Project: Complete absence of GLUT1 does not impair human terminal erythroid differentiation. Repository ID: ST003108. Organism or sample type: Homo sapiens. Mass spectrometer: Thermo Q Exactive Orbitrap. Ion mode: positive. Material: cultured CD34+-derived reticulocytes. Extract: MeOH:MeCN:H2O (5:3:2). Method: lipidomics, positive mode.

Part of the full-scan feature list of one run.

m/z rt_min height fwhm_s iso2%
465.1708 0.68 8.6e4 6 -
481.1471 0.68 8.5e4 8 -
233.1898 0.68 7.3e4 14 -
499.1209 0.68 3.3e4 6 -
146.0812 0.68 3.0e4 78 -
158.1176 0.68 2.4e4 124 -
453.3797 0.70 4.6e4 5 -
536.3348 0.70 2.9e4 9 -
232.1820 0.70 2.8e4 13 -
437.1932 0.72 4.9e4 6 -
493.0140 0.72 2.2e4 9 -
184.0900 0.72 1.9e4 10 -
451.2210 0.74 1.4e5 9 -
510.2721 0.74 1.1e5 9 -
211.1690 0.74 7.9e4 5 -
292.9594 0.74 6.7e4 8 -
509.2739 0.74 5.3e4 8 -
597.0101 0.74 3.8e4 5 -
464.9523 0.74 3.4e4 8 -
382.9491 0.74 3.1e4 10 -
146.0187 0.74 2.8e4 8 -
434.0075 0.74 2.8e4 9 -
271.0024 0.74 2.7e4 9 -
444.9599 0.74 2.7e4 12 -
246.9509 0.74 2.3e4 6 -
240.9755 0.74 2.2e4 36 -
135.0028 0.74 2.0e4 6 -
159.0802 0.76 1.5e5 4 -
134.5688 0.76 1.4e5 4 -
452.2186 0.76 1.2e5 9 -
433.1984 0.76 9.9e4 6 -
280.9542 0.76 6.5e4 50 -
222.0051 0.76 5.7e4 54 -
360.9582 0.76 5.6e4 19 -
288.9919 0.76 5.4e4 19 -
180.9783 0.76 5.3e4 49 -
380.2790 0.76 4.4e4 5 -
555.1736 0.76 4.2e4 4 -
508.9892 0.76 4.2e4 9 -
144.9274 0.76 4.0e4 21 -
480.2724 0.76 4.0e4 10 -
128.9535 0.76 4.0e4 15 -
260.9276 0.76 3.9e4 10 -
1178.2087 0.76 3.8e4 129 -
704.2105 0.76 3.3e4 9 -
330.0084 0.76 3.2e4 10 -
242.9617 0.76 3.1e4 14 -
153.1022 0.76 3.1e4 115 -
313.0243 0.76 3.0e4 9 -
350.9178 0.76 2.8e4 6 -
379.9284 0.76 2.7e4 18 -
308.9329 0.76 2.6e4 10 -
1176.2098 0.76 2.6e4 61 -
364.9518 0.76 2.3e4 21 -
244.8703 0.76 2.2e4 6 -
245.1067 0.76 2.2e4 10 -
449.3377 0.76 2.1e4 44 -
331.0040 0.76 2.1e4 12 -
254.9824 0.76 2.1e4 10 -
442.9611 0.76 2.0e4 12 -
243.2178 0.76 2.0e4 21 -
410.3256 0.79 1.1e5 4 -
185.0820 0.79 6.9e4 105 -
362.9570 0.79 6.5e4 36 -
173.1285 0.79 3.4e4 143 -
1118.2419 0.79 3.4e4 135 -
192.1594 0.79 2.8e4 12 -
245.2336 0.79 2.6e4 74 -
355.2875 0.79 2.6e4 60 -
297.9258 0.79 2.6e4 28 -
282.9492 0.79 2.5e4 28 -
300.8625 0.79 2.3e4 12 -
184.0455 0.79 2.3e4 60 -
384.7715 0.79 2.3e4 6 -
228.1595 0.79 2.2e4 28 -
200.0042 0.79 2.0e4 65 -
1056.2861 0.79 2.0e4 60 -
299.1103 0.79 2.0e4 27 -
464.3366 0.81 1.0e5 4 -
142.0349 0.81 6.1e4 73 -
233.1490 0.81 5.0e4 58 -
296.9282 0.81 2.0e4 28 -
297.1695 0.83 1.4e5 5 -
299.0616 0.83 2.0e4 10 -
378.9314 0.83 1.8e4 8 -
397.1412 0.85 2.2e4 22 -
499.2456 0.85 1.8e4 25 -
222.0377 0.85 1.7e4 17 -
987.2351 0.85 1.6e4 22 -
289.1623 0.85 1.6e4 23 -
233.0543 0.87 7.7e4 45 -
325.2007 0.87 7.3e4 4 -
222.0550 0.87 5.6e4 67 -
227.1060 0.87 3.9e4 75 -
315.1907 0.87 3.7e4 23 -
241.0257 0.87 3.6e4 75 -
206.0775 0.87 3.5e4 53 -
170.0942 0.87 2.4e4 52 -
226.1802 0.87 1.3e4 21 -
409.3423 0.89 8.9e4 7 -
508.3843 0.89 3.3e4 5 -
464.3581 0.92 1.1e5 7 -
313.2735 0.92 6.5e4 21 -
485.2880 0.92 3.2e4 5 -
226.1093 0.92 2.4e4 48 -
371.3157 0.92 1.6e4 22 -
274.2739 0.94 1.1e5 5 -
293.2086 0.94 1.1e5 22 -
376.3057 0.94 9.7e4 7 -
381.2612 0.94 9.1e4 7 -
397.2357 0.94 6.3e4 7 -
425.2874 0.94 6.3e4 8 -
441.2612 0.94 6.0e4 7 -
191.1794 0.94 6.0e4 7 -
417.3323 0.94 5.8e4 7 -
337.2349 0.94 5.1e4 5 -
461.3583 0.94 5.1e4 7 -
179.0353 0.94 4.1e4 57 -
353.2085 0.94 3.8e4 5 -
341.2687 0.94 2.7e4 5 -
182.0317 0.94 2.6e4 52 -
135.1169 0.94 2.1e4 7 -
181.0331 0.94 1.8e4 22 -
241.1798 0.94 1.7e4 23 -
1040.2445 0.94 1.5e4 21 -
309.1824 0.94 1.5e4 7 -
263.1457 0.94 1.5e4 12 -
463.1311 0.94 1.2e4 16 -
598.2623 0.96 2.7e4 12 -
225.2213 0.96 2.5e4 10 -
139.0179 0.96 1.7e4 42 -
379.2480 0.98 1.1e5 5 -
396.2745 0.98 6.0e4 8 -
1058.2755 0.98 1.6e4 20 -
743.2397 0.98 1.4e4 18 -
234.0522 1.00 1.4e5 47 -
263.1603 1.00 1.7e4 9 -
244.1030 1.02 5.0e4 94 -
270.3155 1.02 1.7e4 10 -
352.2242 1.02 1.6e4 8 -
155.1179 1.02 1.4e4 6 -
213.1849 1.02 1.4e4 21 -
186.0794 1.05 9.1e4 91 -
199.0390 1.05 3.4e4 55 -
172.9756 1.05 3.3e4 70 -
235.0499 1.05 3.3e4 46 -
403.2447 1.05 2.0e4 9 -
202.1289 1.05 1.9e4 47 -
230.1752 1.05 1.7e4 21 -
307.1901 1.05 1.4e4 8 -
253.1434 1.05 1.3e4 10 -
908.2409 1.05 1.3e4 12 -
241.0859 1.07 1.4e5 90 -
279.2319 1.07 1.2e5 13 -
253.2160 1.07 4.9e4 16 -
183.0615 1.07 4.7e4 74 -
235.2057 1.07 4.6e4 12 -
260.0806 1.07 3.3e4 100 -
233.0342 1.07 2.4e4 39 -
217.1952 1.07 2.1e4 16 -
199.1330 1.07 1.4e4 23 -
198.0311 1.07 1.4e4 20 -
197.0221 1.07 1.4e4 8 -
186.0856 1.07 1.2e4 8 -
210.1489 1.07 1.2e4 9 -
264.1721 1.07 1.2e4 9 -
265.2163 1.09 3.7e4 20 -
984.2321 1.09 3.0e4 88 -
241.0494 1.09 2.7e4 55 -
159.9701 1.09 1.7e4 43 -
1042.2432 1.09 1.6e4 14 -
297.0826 1.11 1.4e5 5 -
299.0618 1.11 4.5e4 7 -
341.1088 1.11 4.1e4 4 -
303.2320 1.11 2.9e4 7 -
968.2043 1.11 1.6e4 22 -
322.0778 1.11 1.5e4 9 -
277.2163 1.13 7.7e4 10 -
295.2269 1.13 7.0e4 10 -
365.1360 1.13 2.7e4 26 -
317.2084 1.13 2.5e4 8 -
696.4442 1.13 2.0e4 8 -
267.2318 1.13 1.6e4 14 -
209.1279 1.13 1.3e4 13 -
166.0864 1.13 1.3e4 14 -
313.2368 1.13 1.3e4 10 -
169.1336 1.13 1.2e4 10 -
288.2533 1.15 1.3e5 7 -
235.1695 1.15 7.9e4 7 -
283.2265 1.15 2.2e4 46 -
253.1801 1.15 1.6e4 22 -
776.2303 1.15 1.5e4 21 -
255.1593 1.15 1.5e4 13 -
288.2897 1.18 1.2e5 4 -
399.2272 1.18 1.8e4 16 -
1055.2981 1.18 1.8e4 21 -
240.0278 1.18 1.5e4 12 -
260.0568 1.18 1.5e4 12 -
309.2272 1.18 1.5e4 14 -
297.2415 1.20 1.5e5 9 -
399.1785 1.20 1.2e5 5 -
378.2403 1.20 7.4e4 14 -
175.0011 1.20 1.8e4 43 -
357.1470 1.22 9.7e4 8 -
419.3160 1.22 6.1e4 5 -
201.0628 1.22 2.7e4 77 -
174.0311 1.22 1.8e4 38 -
541.3526 1.24 1.2e5 5 -
335.1254 1.24 8.7e4 33 -
546.2829 1.24 8.4e4 7 -
221.1537 1.24 7.1e4 7 -
572.4367 1.24 6.3e4 5 -
158.0126 1.24 5.1e4 94 -
351.0993 1.24 4.2e4 29 -
245.1410 1.24 4.0e4 95 -
462.2915 1.24 4.0e4 13 -
200.0230 1.24 3.6e4 94 -
218.0700 1.24 3.2e4 104 -
239.2005 1.24 2.9e4 38 -
314.1468 1.24 2.6e4 34 -
371.1963 1.24 1.9e4 20 -
285.2424 1.24 1.7e4 14 -
219.0540 1.24 1.6e4 44 -
453.3187 1.26 1.5e5 4 -
469.2929 1.26 1.3e5 5 -
422.3265 1.26 1.1e5 4 -
551.2813 1.26 5.0e4 16 -
151.0966 1.26 4.3e4 8 -
134.1176 1.26 3.3e4 126 -
201.0023 1.26 2.9e4 98 -
229.1436 1.26 1.9e4 44 -
191.0099 1.26 1.7e4 17 -
471.2143 1.26 1.6e4 22 -
205.0860 1.28 1.2e5 60 -
484.3846 1.28 1.0e5 5 -
248.0651 1.28 6.9e4 55 -
290.2689 1.28 6.1e4 59 -
190.0121 1.28 4.9e4 56 -
231.0387 1.28 4.8e4 56 -
163.1482 1.28 4.6e4 5 -
249.0630 1.28 3.5e4 50 -
192.0074 1.28 2.4e4 51 -
239.1280 1.28 2.0e4 56 -
202.9941 1.28 2.0e4 42 -
173.0962 1.28 1.5e4 31 -
440.3585 1.31 1.1e5 5 -
401.3382 1.31 5.2e4 9 -
161.0659 1.31 4.9e4 103 -
176.9831 1.31 4.6e4 99 -
175.9852 1.31 3.1e4 75 -
217.0257 1.31 2.4e4 65 -
305.2474 1.31 2.2e4 16 -
192.0736 1.31 1.9e4 16 -
232.0366 1.31 1.8e4 40 -
337.2737 1.31 1.5e4 10 -
140.9957 1.31 1.4e4 30 -
644.4580 1.33 1.1e5 5 -
688.4841 1.33 9.8e4 5 -
396.3321 1.33 9.0e4 5 -
1054.2965 1.33 1.9e4 10 -
600.4317 1.35 1.1e5 7 -
556.4055 1.35 7.7e4 5 -
178.1227 1.35 1.7e4 43 -
776.2295 1.35 1.4e4 14 -
398.3264 1.37 1.4e5 5 -
441.7881 1.37 1.3e5 4 -
399.2503 1.37 8.4e4 22 -
321.2403 1.37 4.9e4 20 -
457.3042 1.37 2.9e4 14 -
313.2362 1.37 2.1e4 14 -
228.2265 1.37 1.8e4 24 -
286.2378 1.37 1.7e4 14 -
500.2772 1.39 1.4e5 7 -
298.3469 1.42 1.0e5 13 -
341.3051 1.42 8.9e4 14 -
660.3534 1.42 1.6e4 31 -
523.3417 1.44 1.3e5 9 -
632.1712 1.44 9.9e4 35 -
616.1766 1.44 9.7e4 90 -
386.3264 1.44 9.0e4 4 -
722.5045 1.44 6.0e4 7 -
528.2940 1.44 4.9e4 12 -
250.0606 1.44 3.4e4 55 -
253.2525 1.44 3.1e4 9 -
267.1954 1.44 1.7e4 48 -
277.2160 1.44 1.5e4 14 -
1057.2842 1.44 1.4e4 9 -
299.2581 1.46 1.3e5 13 -
467.2792 1.46 7.1e4 5 -
678.4786 1.46 6.5e4 7 -
494.3243 1.46 5.5e4 10 -
452.3118 1.46 4.4e4 5 -
259.1695 1.46 2.4e4 13 -
552.2937 1.46 2.0e4 12 -
478.2815 1.46 1.6e4 33 -
184.1333 1.46 1.5e4 13 -
347.3056 1.48 1.5e5 4 -
498.4000 1.48 8.4e4 4 -
634.4523 1.48 7.5e4 7 -
177.0434 1.48 4.2e4 129 -
311.2580 1.48 2.7e4 12 -
199.0755 1.48 2.7e4 70 -
209.1277 1.48 1.9e4 14 -
197.1537 1.48 1.9e4 93 -
197.1173 1.48 1.8e4 42 -
567.3445 1.48 1.7e4 10 -
388.2539 1.48 1.6e4 13 -
676.2341 1.48 1.5e4 13 -
253.1433 1.48 1.5e4 12 -
264.2684 1.50 1.1e5 12 -
590.4262 1.50 7.4e4 8 -
281.2475 1.50 6.2e4 22 -
574.3164 1.50 4.3e4 18 -
617.1798 1.50 3.9e4 87 -
362.2454 1.50 3.5e4 13 -
430.2588 1.50 3.2e4 46 -
514.3764 1.50 2.2e4 8 -
156.1021 1.50 1.8e4 50 -
265.1684 1.50 1.7e4 16 -
558.4025 1.50 1.7e4 7 -
183.1380 1.50 1.5e4 10 -
227.2230 1.52 1.3e5 57 -
299.0617 1.52 1.2e5 8 -
341.1087 1.52 1.0e5 8 -
546.4000 1.52 6.8e4 12 -
524.2986 1.52 5.4e4 5 -
372.1012 1.52 3.8e4 8 -
293.2474 1.52 3.2e4 17 -
318.3002 1.52 3.0e4 30 -
237.1486 1.52 3.0e4 12 -
526.3599 1.52 2.8e4 9 -
220.0279 1.52 1.9e4 47 -
262.1498 1.52 1.7e4 52 -
482.3243 1.55 1.3e5 4 -
558.3792 1.55 8.9e4 4 -
732.5463 1.55 6.4e4 5 -
502.3737 1.55 6.4e4 12 -
578.3090 1.55 6.2e4 12 -
642.3423 1.55 5.1e4 16 -
263.2368 1.55 4.3e4 27 -
278.1793 1.55 3.9e4 134 -
143.0551 1.55 2.9e4 98 -
181.0648 1.55 2.4e4 65 -
299.1643 1.55 1.8e4 24 -
542.3221 1.57 1.5e5 4 -
688.5200 1.57 1.2e5 5 -
403.2322 1.57 4.9e4 9 -
490.3164 1.57 3.8e4 22 -
458.3470 1.57 3.7e4 16 -
834.6144 1.57 3.1e4 10 -
325.2725 1.57 2.7e4 9 -
253.1800 1.57 1.6e4 21 -
644.4940 1.59 1.4e5 5 -
524.2749 1.59 8.5e4 5 -
316.2845 1.59 5.6e4 5 -
246.1372 1.59 4.6e4 109 -
790.5878 1.59 4.1e4 10 -
199.1693 1.59 3.5e4 89 -
674.2178 1.59 2.4e4 21 -
413.2316 1.59 1.8e4 31 -
197.0220 1.59 1.5e4 22 -
139.1117 1.59 1.5e4 20 -
353.3524 1.61 9.8e4 5 -
263.1339 1.61 2.7e4 95 -
341.1746 1.61 1.9e4 34 -
169.1223 1.61 1.8e4 25 -
702.5355 1.63 7.2e4 13 -
272.2583 1.63 6.4e4 13 -
216.0278 1.63 3.4e4 104 -
283.1903 1.63 2.0e4 30 -
323.1851 1.65 9.9e4 5 -
746.5617 1.65 6.2e4 12 -
369.1249 1.65 4.4e4 21 -
702.3996 1.65 4.0e4 12 -
163.1117 1.65 2.1e4 26 -
361.3210 1.68 1.4e5 4 -
131.1180 1.68 1.3e5 170 -
658.5095 1.70 1.0e5 12 -
282.2790 1.70 7.7e4 9 -
241.2161 1.70 5.0e4 152 -
158.0489 1.70 3.4e4 113 -
241.1223 1.70 2.8e4 63 -
227.1641 1.70 2.0e4 59 -
1054.2957 1.70 2.0e4 8 -
177.0798 1.70 1.9e4 41 -
293.2105 1.70 1.9e4 13 -
186.1488 1.70 1.8e4 39 -
175.1117 1.70 1.7e4 14 -
614.4834 1.72 1.3e5 12 -
313.3211 1.72 7.9e4 5 -
680.3763 1.72 6.0e4 7 -
408.3619 1.72 3.3e4 18 -
445.2915 1.72 3.1e4 10 -
309.2271 1.72 1.9e4 29 -
538.3149 1.74 1.2e5 5 -
363.3102 1.74 8.0e4 7 -
380.3369 1.74 7.8e4 7 -
678.4330 1.74 7.1e4 8 -
401.2645 1.74 2.6e4 9 -
221.1536 1.74 1.8e4 21 -
